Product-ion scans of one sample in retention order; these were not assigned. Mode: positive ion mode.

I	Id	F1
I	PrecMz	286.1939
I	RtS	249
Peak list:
158.059 = 31%
159.069 = 91%
160.076 = 25%
172.075 = 47%
175.064 = 66%
183.070 = 58%
184.074 = 54%
185.083 = 41%
188.067 = 27%
198.093 = 100%
199.097 = 33%
226.121 = 30%
268.172 = 28%
284.201 = 26%

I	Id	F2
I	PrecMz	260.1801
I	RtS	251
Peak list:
146.061 = 16%
147.069 = 23%
175.064 = 100%
176.068 = 17%
188.072 = 28%
189.075 = 7%

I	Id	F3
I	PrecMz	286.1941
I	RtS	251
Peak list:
146.059 = 13%
158.060 = 34%
159.069 = 62%
160.076 = 16%
162.053 = 32%
172.078 = 25%
175.063 = 43%
183.071 = 25%
184.075 = 47%
185.086 = 20%
186.061 = 43%
198.092 = 100%
212.109 = 16%
284.200 = 13%

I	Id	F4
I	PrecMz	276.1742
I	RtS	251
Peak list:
146.059 = 8%
147.066 = 12%
148.082 = 5%
158.062 = 6%
162.061 = 8%
174.080 = 6%
175.063 = 72%
176.066 = 10%
186.093 = 9%
188.070 = 22%
189.081 = 6%
202.084 = 10%
273.199 = 10%
274.182 = 100%

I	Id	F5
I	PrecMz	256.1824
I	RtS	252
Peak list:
142.046 = 14%
147.070 = 34%
159.071 = 88%
162.062 = 14%
172.077 = 55%
173.088 = 20%
175.064 = 100%
176.074 = 16%
184.075 = 73%
185.082 = 33%
186.061 = 90%
188.065 = 42%
198.089 = 37%
200.077 = 22%

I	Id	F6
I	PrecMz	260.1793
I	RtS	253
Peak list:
130.067 = 5%
146.061 = 15%
147.068 = 19%
159.068 = 7%
175.064 = 100%
176.067 = 14%
186.055 = 7%
188.072 = 25%
258.179 = 15%

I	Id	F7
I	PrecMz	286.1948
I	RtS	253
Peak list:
158.061 = 28%
159.068 = 100%
160.078 = 18%
162.058 = 36%
172.078 = 52%
175.062 = 40%
183.070 = 39%
184.077 = 97%
185.081 = 29%
186.067 = 23%
188.070 = 25%
198.092 = 90%
199.096 = 17%
212.109 = 15%

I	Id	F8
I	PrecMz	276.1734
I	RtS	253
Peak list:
146.063 = 7%
147.064 = 6%
159.068 = 8%
160.072 = 16%
172.085 = 5%
174.052 = 5%
175.063 = 79%
176.064 = 14%
186.095 = 5%
188.071 = 21%
202.087 = 8%
273.205 = 6%
274.184 = 100%

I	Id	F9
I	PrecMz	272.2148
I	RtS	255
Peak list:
158.059 = 4%
159.069 = 85%
160.073 = 12%
168.082 = 5%
172.078 = 55%
173.081 = 8%
175.065 = 8%
184.076 = 63%
185.083 = 36%
186.092 = 15%
188.068 = 4%
198.092 = 9%
270.187 = 100%

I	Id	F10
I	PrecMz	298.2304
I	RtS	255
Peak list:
147.112 = 8%
159.068 = 47%
160.072 = 7%
172.078 = 100%
173.086 = 8%
174.049 = 6%
184.070 = 6%
186.090 = 7%
187.100 = 8%
198.085 = 13%
199.062 = 12%
226.122 = 7%
256.158 = 7%
296.199 = 21%

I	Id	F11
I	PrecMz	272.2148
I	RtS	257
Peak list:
158.061 = 5%
159.070 = 76%
160.072 = 16%
168.083 = 11%
172.077 = 57%
173.082 = 14%
175.063 = 9%
184.077 = 75%
185.083 = 42%
186.090 = 12%
198.091 = 6%
199.099 = 4%
270.187 = 100%

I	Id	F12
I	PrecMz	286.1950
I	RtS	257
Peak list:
158.062 = 44%
159.068 = 57%
160.076 = 13%
162.054 = 28%
172.076 = 35%
175.063 = 31%
183.066 = 16%
184.075 = 66%
185.084 = 24%
186.060 = 24%
198.091 = 100%
199.098 = 23%
226.120 = 25%
284.198 = 20%

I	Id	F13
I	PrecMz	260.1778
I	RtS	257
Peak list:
146.059 = 24%
147.068 = 19%
159.071 = 4%
174.055 = 12%
175.063 = 88%
176.066 = 14%
186.056 = 100%
187.058 = 19%
188.072 = 27%
189.078 = 6%
200.069 = 5%
201.080 = 6%
202.087 = 12%
258.150 = 79%

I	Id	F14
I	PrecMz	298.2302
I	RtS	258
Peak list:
129.071 = 11%
158.058 = 27%
159.068 = 57%
160.078 = 22%
172.077 = 100%
173.085 = 35%
177.072 = 12%
184.066 = 15%
186.090 = 14%
198.094 = 20%
245.109 = 12%
267.002 = 12%
290.005 = 16%
296.202 = 45%

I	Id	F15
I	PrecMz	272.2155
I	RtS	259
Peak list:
158.062 = 5%
159.070 = 59%
160.073 = 11%
168.082 = 8%
172.077 = 51%
173.083 = 9%
175.063 = 5%
184.076 = 65%
185.083 = 36%
186.090 = 17%
198.092 = 7%
270.189 = 100%

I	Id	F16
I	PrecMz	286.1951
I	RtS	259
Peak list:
146.059 = 16%
158.062 = 34%
159.069 = 100%
160.073 = 21%
162.056 = 21%
172.076 = 38%
175.063 = 43%
176.070 = 19%
183.069 = 27%
184.076 = 78%
185.084 = 30%
186.072 = 26%
198.093 = 74%
284.202 = 22%

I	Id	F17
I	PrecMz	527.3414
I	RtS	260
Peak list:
169.049 = 13%
169.132 = 11%
173.081 = 9%
185.083 = 18%
194.087 = 10%
270.185 = 100%
271.184 = 19%
272.193 = 19%
285.173 = 13%
287.179 = 11%
324.102 = 12%
329.193 = 12%
358.185 = 10%
381.262 = 11%

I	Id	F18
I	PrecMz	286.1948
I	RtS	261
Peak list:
159.069 = 100%
160.075 = 17%
162.055 = 53%
172.075 = 39%
174.056 = 20%
175.064 = 47%
183.071 = 25%
184.076 = 50%
185.082 = 22%
186.082 = 28%
188.071 = 25%
198.092 = 68%
212.105 = 20%
284.203 = 21%

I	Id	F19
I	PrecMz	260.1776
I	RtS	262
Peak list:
104.046 = 6%
146.061 = 18%
147.071 = 13%
148.084 = 6%
159.069 = 4%
175.064 = 100%
176.066 = 17%
186.057 = 64%
187.059 = 7%
188.067 = 26%
189.074 = 14%
202.091 = 6%
258.151 = 34%

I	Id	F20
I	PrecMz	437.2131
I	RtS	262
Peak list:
119.084 = 68%
191.036 = 89%
202.107 = 74%
207.084 = 74%
211.140 = 68%
233.982 = 68%
286.186 = 71%
289.008 = 100%
303.110 = 84%
310.142 = 55%
322.990 = 50%

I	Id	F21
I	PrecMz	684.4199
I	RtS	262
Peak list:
270.189 = 100%
271.189 = 11%
272.203 = 71%
273.207 = 8%

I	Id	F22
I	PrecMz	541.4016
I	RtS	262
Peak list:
270.187 = 100%
271.193 = 19%
272.201 = 81%
273.197 = 8%

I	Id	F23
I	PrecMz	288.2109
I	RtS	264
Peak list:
156.080 = 13%
158.062 = 24%
159.069 = 100%
160.075 = 16%
162.056 = 27%
172.077 = 35%
175.064 = 32%
183.073 = 14%
184.076 = 43%
185.084 = 14%
186.087 = 37%
188.073 = 15%
198.092 = 47%
286.182 = 83%

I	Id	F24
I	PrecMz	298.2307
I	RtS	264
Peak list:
125.126 = 15%
144.082 = 16%
145.052 = 14%
159.070 = 100%
172.075 = 77%
173.082 = 31%
177.039 = 15%
183.066 = 16%
184.079 = 14%
198.090 = 14%
216.096 = 20%
224.114 = 18%
225.117 = 17%
296.206 = 33%

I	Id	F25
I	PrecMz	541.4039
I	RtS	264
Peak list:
159.066 = 4%
270.187 = 100%
271.192 = 17%
272.205 = 75%
273.209 = 5%
286.223 = 5%
299.007 = 5%
412.698 = 4%

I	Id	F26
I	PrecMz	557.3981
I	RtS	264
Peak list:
95.019 = 6%
174.061 = 8%
252.134 = 7%
270.188 = 70%
271.190 = 8%
272.201 = 88%
273.201 = 22%
285.206 = 7%
286.184 = 100%
287.198 = 10%
288.198 = 62%
289.192 = 7%
290.205 = 7%
477.219 = 10%

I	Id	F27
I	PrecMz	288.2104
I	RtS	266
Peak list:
158.061 = 24%
159.070 = 88%
160.074 = 18%
162.056 = 42%
172.078 = 45%
175.065 = 34%
176.070 = 12%
183.070 = 18%
184.076 = 60%
185.082 = 24%
186.087 = 36%
198.093 = 71%
199.098 = 19%
286.181 = 100%

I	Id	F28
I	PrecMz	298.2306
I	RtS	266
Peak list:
159.071 = 64%
160.074 = 30%
161.078 = 7%
172.077 = 100%
173.084 = 13%
184.073 = 9%
185.087 = 9%
186.083 = 14%
200.115 = 6%
210.097 = 13%
212.092 = 6%
216.105 = 6%
266.034 = 7%
296.198 = 16%

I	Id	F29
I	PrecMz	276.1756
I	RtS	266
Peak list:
147.069 = 7%
175.063 = 38%
176.067 = 8%
188.072 = 13%
273.205 = 13%
274.184 = 100%

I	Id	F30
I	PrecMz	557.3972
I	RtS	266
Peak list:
146.063 = 5%
159.069 = 7%
182.818 = 6%
270.187 = 100%
271.192 = 22%
272.205 = 95%
273.205 = 20%
286.183 = 59%
287.187 = 12%
288.194 = 80%
308.169 = 5%
318.856 = 7%
326.217 = 6%
350.912 = 6%

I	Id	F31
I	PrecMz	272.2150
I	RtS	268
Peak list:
159.070 = 74%
160.072 = 13%
168.084 = 9%
172.076 = 45%
173.082 = 8%
175.063 = 11%
184.077 = 81%
185.084 = 37%
186.089 = 16%
188.072 = 5%
198.090 = 5%
270.186 = 100%

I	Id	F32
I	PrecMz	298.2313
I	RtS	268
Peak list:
158.057 = 6%
159.070 = 59%
160.074 = 29%
172.077 = 100%
173.079 = 31%
175.067 = 5%
184.077 = 8%
185.088 = 7%
186.096 = 6%
198.087 = 11%
210.088 = 9%
212.103 = 10%
281.055 = 6%
296.199 = 13%

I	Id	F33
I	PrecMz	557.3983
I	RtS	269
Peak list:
132.050 = 6%
175.068 = 5%
185.074 = 5%
185.135 = 5%
198.094 = 6%
270.186 = 100%
271.191 = 26%
272.201 = 85%
273.202 = 11%
284.204 = 31%
286.182 = 69%
287.187 = 16%
288.193 = 31%
310.186 = 5%

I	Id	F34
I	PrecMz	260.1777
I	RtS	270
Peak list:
120.038 = 7%
133.055 = 8%
146.059 = 9%
147.067 = 27%
158.066 = 7%
160.072 = 7%
162.062 = 14%
175.064 = 100%
177.072 = 7%
186.049 = 33%
187.059 = 9%
188.073 = 25%
189.067 = 12%
258.146 = 14%

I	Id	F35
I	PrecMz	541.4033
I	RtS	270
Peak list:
270.186 = 100%
271.191 = 16%
272.201 = 67%
273.203 = 8%

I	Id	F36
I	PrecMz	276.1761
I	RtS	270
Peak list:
146.060 = 6%
147.068 = 8%
159.069 = 13%
160.072 = 22%
161.075 = 7%
173.078 = 11%
175.064 = 25%
188.072 = 10%
189.077 = 5%
273.205 = 100%
274.196 = 59%

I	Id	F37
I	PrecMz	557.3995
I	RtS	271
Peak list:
108.023 = 5%
159.062 = 7%
186.090 = 5%
198.093 = 5%
270.183 = 89%
270.303 = 6%
271.187 = 19%
272.201 = 100%
273.209 = 26%
284.206 = 34%
286.180 = 94%
287.184 = 19%
288.198 = 42%
289.197 = 7%

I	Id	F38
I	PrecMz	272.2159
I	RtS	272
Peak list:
159.070 = 100%
160.073 = 17%
168.081 = 11%
172.078 = 76%
173.082 = 15%
184.077 = 88%
185.083 = 44%
186.089 = 18%
198.092 = 5%
270.188 = 100%

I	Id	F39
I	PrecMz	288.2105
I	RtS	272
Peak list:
146.060 = 24%
158.058 = 14%
159.069 = 100%
160.072 = 20%
162.055 = 45%
172.075 = 34%
175.064 = 62%
176.069 = 15%
184.076 = 23%
186.083 = 33%
188.071 = 26%
198.092 = 37%
270.187 = 14%
286.182 = 74%

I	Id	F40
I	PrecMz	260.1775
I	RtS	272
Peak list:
129.063 = 8%
130.065 = 9%
146.055 = 26%
147.069 = 31%
148.072 = 10%
159.065 = 9%
175.065 = 100%
176.063 = 16%
186.055 = 43%
188.076 = 21%
189.080 = 8%
200.830 = 14%
203.095 = 12%
258.146 = 14%

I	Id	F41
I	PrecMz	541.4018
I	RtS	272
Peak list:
270.185 = 61%
271.191 = 12%
272.202 = 100%
273.205 = 11%

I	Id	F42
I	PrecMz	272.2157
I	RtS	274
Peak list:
159.070 = 100%
160.072 = 19%
172.076 = 61%
173.081 = 11%
184.075 = 17%
185.084 = 14%
186.087 = 9%
270.187 = 24%

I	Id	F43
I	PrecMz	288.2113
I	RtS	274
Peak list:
144.045 = 7%
158.062 = 10%
159.069 = 100%
160.073 = 15%
162.057 = 28%
172.078 = 44%
173.082 = 6%
175.064 = 50%
176.069 = 13%
186.088 = 36%
188.072 = 18%
214.125 = 7%
270.186 = 8%
286.183 = 29%

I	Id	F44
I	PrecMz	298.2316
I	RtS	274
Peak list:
145.050 = 5%
159.069 = 68%
160.074 = 17%
172.077 = 100%
173.080 = 9%
184.076 = 7%
186.091 = 7%
198.094 = 10%
199.098 = 10%
296.204 = 27%

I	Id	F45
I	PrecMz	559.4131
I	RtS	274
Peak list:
181.974 = 5%
247.088 = 4%
248.071 = 5%
270.193 = 16%
271.194 = 4%
272.204 = 100%
273.205 = 10%
288.197 = 50%
289.202 = 9%
416.226 = 5%

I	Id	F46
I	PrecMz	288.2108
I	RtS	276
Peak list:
146.060 = 14%
147.068 = 15%
159.069 = 100%
160.070 = 21%
162.055 = 27%
172.075 = 31%
173.083 = 12%
175.064 = 88%
176.068 = 18%
186.086 = 41%
188.072 = 30%
189.077 = 8%
202.086 = 8%
286.182 = 42%

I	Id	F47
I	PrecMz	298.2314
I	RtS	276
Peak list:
145.056 = 4%
158.060 = 7%
159.069 = 95%
160.073 = 12%
172.076 = 100%
173.080 = 26%
176.067 = 5%
184.077 = 12%
186.090 = 7%
198.092 = 7%
210.090 = 5%
212.109 = 5%
296.201 = 18%

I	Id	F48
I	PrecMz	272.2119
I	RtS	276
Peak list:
130.069 = 8%
147.069 = 8%
159.069 = 100%
160.072 = 19%
168.079 = 17%
172.078 = 52%
173.083 = 15%
174.087 = 12%
175.064 = 31%
184.076 = 51%
185.080 = 49%
186.077 = 14%
187.064 = 8%
270.185 = 92%

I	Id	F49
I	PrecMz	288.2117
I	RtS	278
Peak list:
146.059 = 12%
147.068 = 14%
158.062 = 12%
159.069 = 100%
160.073 = 12%
162.057 = 28%
172.077 = 39%
175.063 = 92%
176.068 = 12%
186.082 = 32%
188.071 = 35%
189.077 = 10%
270.185 = 8%
286.184 = 43%

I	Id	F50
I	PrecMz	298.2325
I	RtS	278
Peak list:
146.063 = 6%
159.069 = 93%
160.073 = 18%
172.076 = 100%
173.084 = 19%
183.069 = 5%
184.078 = 12%
186.089 = 7%
198.093 = 12%
200.107 = 4%
210.092 = 12%
296.202 = 31%

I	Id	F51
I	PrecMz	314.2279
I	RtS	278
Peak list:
146.056 = 21%
158.061 = 39%
159.068 = 100%
160.075 = 28%
162.056 = 26%
172.074 = 89%
174.052 = 18%
175.062 = 57%
176.072 = 24%
184.076 = 35%
186.092 = 22%
188.071 = 29%
211.094 = 20%
296.202 = 45%

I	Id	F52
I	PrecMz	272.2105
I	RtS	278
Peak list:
145.055 = 18%
158.053 = 16%
159.066 = 90%
160.072 = 27%
169.081 = 24%
172.075 = 45%
173.080 = 16%
175.065 = 64%
184.076 = 100%
185.082 = 50%
186.060 = 51%
188.069 = 25%
202.087 = 24%
270.184 = 88%

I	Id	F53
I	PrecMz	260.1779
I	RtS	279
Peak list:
115.049 = 9%
118.070 = 8%
146.059 = 36%
147.071 = 56%
148.072 = 10%
159.065 = 10%
175.059 = 100%
176.064 = 19%
184.078 = 8%
186.062 = 24%
188.069 = 17%
189.084 = 11%
194.050 = 9%
258.148 = 22%

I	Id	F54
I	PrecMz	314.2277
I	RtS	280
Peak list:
158.061 = 29%
159.068 = 100%
160.072 = 17%
162.056 = 21%
172.077 = 70%
173.082 = 20%
174.057 = 19%
175.062 = 24%
184.076 = 16%
186.093 = 19%
188.070 = 24%
198.093 = 33%
202.085 = 20%
296.200 = 27%

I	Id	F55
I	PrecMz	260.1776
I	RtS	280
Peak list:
146.056 = 24%
147.068 = 21%
148.078 = 12%
153.061 = 9%
174.061 = 10%
175.064 = 100%
176.062 = 16%
186.063 = 34%
187.076 = 11%
188.071 = 31%
202.091 = 13%
206.149 = 14%
229.141 = 8%
258.135 = 10%

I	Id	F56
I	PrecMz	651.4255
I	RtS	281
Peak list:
85.027 = 13%
97.064 = 9%
99.081 = 12%
129.049 = 10%
135.115 = 27%
136.120 = 8%
153.127 = 100%
154.136 = 11%
171.138 = 84%
189.151 = 9%
239.093 = 9%
257.106 = 11%
275.090 = 5%
293.124 = 9%

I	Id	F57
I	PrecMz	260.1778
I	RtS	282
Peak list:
104.046 = 13%
146.062 = 19%
147.060 = 10%
161.041 = 10%
174.057 = 9%
175.064 = 100%
176.066 = 30%
186.047 = 13%
188.071 = 64%
190.080 = 16%
200.108 = 10%
201.074 = 17%
210.112 = 11%
258.158 = 29%

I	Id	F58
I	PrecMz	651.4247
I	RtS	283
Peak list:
83.086 = 11%
85.026 = 12%
107.084 = 12%
129.056 = 12%
135.115 = 47%
153.129 = 100%
154.131 = 12%
171.140 = 100%
172.140 = 16%
189.145 = 26%
193.093 = 11%
239.093 = 15%
275.113 = 10%
293.121 = 16%

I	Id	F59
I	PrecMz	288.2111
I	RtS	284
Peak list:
146.061 = 17%
147.068 = 16%
174.058 = 9%
175.064 = 100%
176.066 = 23%
186.055 = 50%
187.059 = 6%
188.071 = 41%
189.075 = 12%
202.086 = 10%
286.183 = 51%

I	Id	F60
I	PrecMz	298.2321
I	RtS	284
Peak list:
145.053 = 5%
158.063 = 6%
159.069 = 78%
160.072 = 20%
172.076 = 100%
173.082 = 25%
183.071 = 4%
184.076 = 10%
185.082 = 4%
186.089 = 9%
198.092 = 8%
210.090 = 6%
296.202 = 27%

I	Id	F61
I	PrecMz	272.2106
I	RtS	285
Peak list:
128.059 = 14%
156.081 = 19%
159.069 = 68%
163.974 = 15%
173.083 = 14%
175.065 = 36%
176.073 = 14%
184.078 = 93%
185.077 = 42%
186.059 = 48%
188.069 = 18%
200.063 = 14%
228.130 = 20%
270.185 = 100%

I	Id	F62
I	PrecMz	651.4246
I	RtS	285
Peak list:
85.026 = 7%
111.038 = 6%
135.119 = 16%
139.039 = 7%
153.053 = 7%
153.128 = 90%
154.131 = 11%
171.063 = 6%
171.138 = 100%
172.139 = 10%
189.151 = 9%
201.077 = 9%
239.092 = 11%
275.108 = 8%

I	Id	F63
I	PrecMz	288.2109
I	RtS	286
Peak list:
146.061 = 15%
147.068 = 17%
159.066 = 4%
175.064 = 100%
176.066 = 20%
186.056 = 39%
187.060 = 6%
188.072 = 44%
189.077 = 11%
202.091 = 6%
286.185 = 42%

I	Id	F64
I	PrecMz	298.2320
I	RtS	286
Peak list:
158.059 = 4%
159.069 = 88%
160.074 = 15%
172.077 = 100%
173.082 = 31%
183.069 = 4%
184.076 = 8%
186.092 = 9%
198.092 = 5%
200.106 = 4%
210.092 = 4%
296.202 = 11%

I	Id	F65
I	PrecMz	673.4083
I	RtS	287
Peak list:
171.060 = 10%
187.057 = 8%
211.131 = 32%
263.048 = 11%
288.200 = 8%
315.101 = 31%
317.128 = 10%
333.118 = 22%
381.259 = 100%
382.277 = 26%
420.020 = 9%
503.260 = 20%
527.311 = 15%
528.324 = 12%

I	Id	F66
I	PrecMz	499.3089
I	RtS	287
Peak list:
182.069 = 13%
183.102 = 72%
187.061 = 24%
211.135 = 13%
288.195 = 16%
314.105 = 14%
329.161 = 61%
330.177 = 14%
353.231 = 100%
354.222 = 42%
355.229 = 13%
357.199 = 12%
450.291 = 12%
483.281 = 11%

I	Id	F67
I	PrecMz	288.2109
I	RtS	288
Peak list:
146.059 = 12%
147.069 = 17%
159.069 = 6%
172.078 = 6%
174.056 = 7%
175.065 = 100%
176.069 = 13%
186.056 = 67%
187.056 = 8%
188.072 = 40%
189.077 = 11%
200.072 = 7%
202.088 = 7%
286.187 = 62%

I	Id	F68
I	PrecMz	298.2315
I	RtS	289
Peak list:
158.058 = 7%
159.069 = 64%
160.074 = 17%
172.078 = 100%
173.082 = 24%
183.070 = 24%
184.077 = 29%
185.082 = 23%
196.078 = 8%
198.090 = 10%
200.099 = 7%
210.092 = 19%
211.095 = 14%
296.204 = 64%

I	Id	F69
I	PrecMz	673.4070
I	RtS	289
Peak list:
173.067 = 7%
211.129 = 24%
315.104 = 64%
316.116 = 7%
317.111 = 7%
333.112 = 15%
369.418 = 7%
373.164 = 7%
381.264 = 100%
382.275 = 12%
503.245 = 31%
527.323 = 29%
528.337 = 6%
544.087 = 8%

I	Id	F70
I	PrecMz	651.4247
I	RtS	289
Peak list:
109.103 = 6%
129.055 = 11%
135.119 = 20%
153.054 = 8%
153.128 = 87%
154.133 = 10%
171.065 = 4%
171.139 = 100%
172.142 = 16%
189.154 = 8%
239.090 = 14%
257.107 = 6%
275.116 = 6%
293.124 = 5%

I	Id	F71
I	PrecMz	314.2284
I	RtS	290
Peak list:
146.062 = 18%
158.061 = 41%
159.068 = 100%
160.076 = 25%
172.077 = 65%
174.056 = 24%
175.063 = 61%
176.070 = 17%
184.077 = 44%
188.071 = 40%
198.093 = 27%
212.105 = 16%
296.200 = 21%
312.232 = 20%

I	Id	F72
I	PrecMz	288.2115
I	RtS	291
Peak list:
146.061 = 11%
147.069 = 9%
159.070 = 6%
174.057 = 6%
175.064 = 59%
176.067 = 10%
186.056 = 74%
187.060 = 12%
188.072 = 21%
201.079 = 5%
202.086 = 5%
286.184 = 100%

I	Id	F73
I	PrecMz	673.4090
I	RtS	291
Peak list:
158.993 = 9%
187.056 = 13%
191.017 = 8%
211.130 = 27%
293.117 = 7%
315.102 = 88%
316.106 = 8%
317.122 = 9%
333.128 = 10%
357.182 = 15%
381.263 = 100%
382.263 = 16%
503.247 = 30%
527.319 = 19%

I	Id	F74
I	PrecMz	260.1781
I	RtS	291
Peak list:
124.094 = 12%
146.057 = 41%
147.064 = 33%
172.081 = 19%
174.063 = 14%
175.064 = 100%
176.056 = 10%
186.058 = 14%
188.072 = 22%
258.140 = 12%

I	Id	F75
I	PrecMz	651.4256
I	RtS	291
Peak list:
111.046 = 11%
129.050 = 6%
135.115 = 27%
147.065 = 7%
153.058 = 7%
153.128 = 100%
154.133 = 16%
171.139 = 95%
172.147 = 7%
189.150 = 6%
239.093 = 6%
257.100 = 9%
275.110 = 6%
293.122 = 7%

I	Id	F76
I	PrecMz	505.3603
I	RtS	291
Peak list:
86.028 = 8%
109.105 = 12%
111.113 = 25%
131.099 = 13%
135.119 = 22%
153.127 = 100%
154.130 = 16%
155.135 = 10%
171.135 = 72%
189.140 = 9%
277.168 = 7%
282.167 = 7%
299.172 = 7%
341.306 = 7%

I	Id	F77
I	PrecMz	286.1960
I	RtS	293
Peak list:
146.061 = 14%
174.054 = 6%
175.063 = 49%
176.068 = 6%
186.057 = 100%
187.059 = 18%
188.072 = 19%
189.077 = 9%
200.072 = 9%
201.079 = 5%
202.087 = 10%

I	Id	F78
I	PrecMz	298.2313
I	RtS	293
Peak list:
158.056 = 10%
159.068 = 100%
160.079 = 11%
168.077 = 8%
172.076 = 43%
173.083 = 45%
183.063 = 10%
184.075 = 67%
185.085 = 29%
186.086 = 18%
198.096 = 14%
199.100 = 11%
210.096 = 14%
296.202 = 35%

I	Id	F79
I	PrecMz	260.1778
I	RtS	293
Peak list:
94.064 = 34%
126.147 = 28%
146.061 = 66%
147.065 = 90%
162.053 = 35%
175.064 = 100%
176.066 = 33%
186.055 = 41%
187.100 = 34%
188.076 = 97%
202.088 = 25%
218.114 = 37%
242.163 = 32%
258.150 = 59%

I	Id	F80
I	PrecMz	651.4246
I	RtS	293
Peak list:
97.067 = 5%
111.113 = 6%
129.058 = 5%
135.117 = 22%
147.066 = 6%
153.052 = 7%
153.127 = 100%
154.129 = 14%
171.066 = 5%
171.138 = 90%
189.147 = 13%
239.095 = 7%
257.100 = 4%
275.108 = 7%

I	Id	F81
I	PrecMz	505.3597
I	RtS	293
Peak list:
83.080 = 6%
93.072 = 11%
109.105 = 5%
119.083 = 5%
125.097 = 5%
135.114 = 8%
137.136 = 8%
153.129 = 100%
154.128 = 35%
171.136 = 99%
172.141 = 6%
315.190 = 7%
353.974 = 7%

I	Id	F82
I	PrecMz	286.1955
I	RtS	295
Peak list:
146.060 = 8%
147.068 = 8%
174.057 = 7%
175.064 = 37%
186.056 = 100%
187.059 = 9%
188.071 = 16%
200.074 = 7%
202.086 = 7%

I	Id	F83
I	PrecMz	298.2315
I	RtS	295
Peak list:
145.055 = 9%
146.062 = 12%
159.069 = 100%
168.078 = 23%
172.076 = 100%
173.079 = 16%
183.067 = 13%
184.076 = 99%
185.085 = 44%
186.092 = 23%
198.094 = 16%
210.091 = 19%
225.117 = 7%
296.202 = 29%

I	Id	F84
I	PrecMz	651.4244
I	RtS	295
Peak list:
111.048 = 8%
135.118 = 19%
153.055 = 6%
153.128 = 100%
154.132 = 11%
171.139 = 68%
172.142 = 6%
189.148 = 7%
201.078 = 6%
239.092 = 9%
275.112 = 6%
293.122 = 7%

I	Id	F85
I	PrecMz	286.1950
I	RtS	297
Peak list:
146.062 = 18%
147.068 = 7%
174.055 = 8%
175.063 = 39%
176.071 = 4%
186.056 = 100%
187.059 = 13%
188.071 = 20%
189.073 = 5%
200.071 = 11%
202.087 = 8%

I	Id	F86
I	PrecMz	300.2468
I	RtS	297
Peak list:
159.068 = 36%
160.073 = 8%
168.078 = 5%
172.077 = 33%
173.081 = 7%
184.076 = 34%
185.082 = 23%
186.090 = 10%
198.091 = 4%
298.218 = 100%

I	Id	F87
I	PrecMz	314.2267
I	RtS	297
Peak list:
146.060 = 58%
158.060 = 22%
159.068 = 67%
172.074 = 50%
174.055 = 37%
175.063 = 78%
176.069 = 37%
184.069 = 30%
186.082 = 19%
188.071 = 43%
189.080 = 22%
192.058 = 17%
198.089 = 39%
312.230 = 100%

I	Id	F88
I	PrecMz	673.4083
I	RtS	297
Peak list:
169.048 = 15%
179.122 = 8%
209.116 = 8%
211.133 = 8%
212.131 = 8%
315.106 = 83%
316.105 = 14%
333.118 = 14%
381.263 = 100%
382.259 = 10%
385.289 = 10%
475.210 = 8%
503.247 = 39%
527.322 = 27%

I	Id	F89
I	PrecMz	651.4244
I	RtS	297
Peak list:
83.086 = 10%
135.117 = 29%
136.123 = 8%
153.052 = 7%
153.128 = 88%
154.130 = 16%
171.063 = 7%
171.138 = 100%
172.143 = 18%
181.158 = 6%
189.150 = 8%
213.079 = 8%
257.100 = 8%
258.109 = 6%

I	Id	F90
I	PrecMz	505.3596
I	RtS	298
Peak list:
87.078 = 5%
97.068 = 8%
107.091 = 4%
135.116 = 14%
136.123 = 6%
153.127 = 100%
171.138 = 41%
172.137 = 5%
216.123 = 4%
247.268 = 4%

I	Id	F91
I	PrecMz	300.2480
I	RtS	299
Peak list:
159.069 = 45%
160.073 = 8%
172.077 = 44%
173.084 = 8%
184.075 = 33%
185.084 = 18%
186.090 = 12%
199.100 = 4%
298.217 = 100%

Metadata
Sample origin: Pseudomonas aeruginosa
Acquired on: microTOF LC
Study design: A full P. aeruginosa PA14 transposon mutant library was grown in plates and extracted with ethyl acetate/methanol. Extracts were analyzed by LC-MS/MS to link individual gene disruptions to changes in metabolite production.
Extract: ethyl acetate/methanol
Genotype: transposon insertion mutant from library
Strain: PA14
Data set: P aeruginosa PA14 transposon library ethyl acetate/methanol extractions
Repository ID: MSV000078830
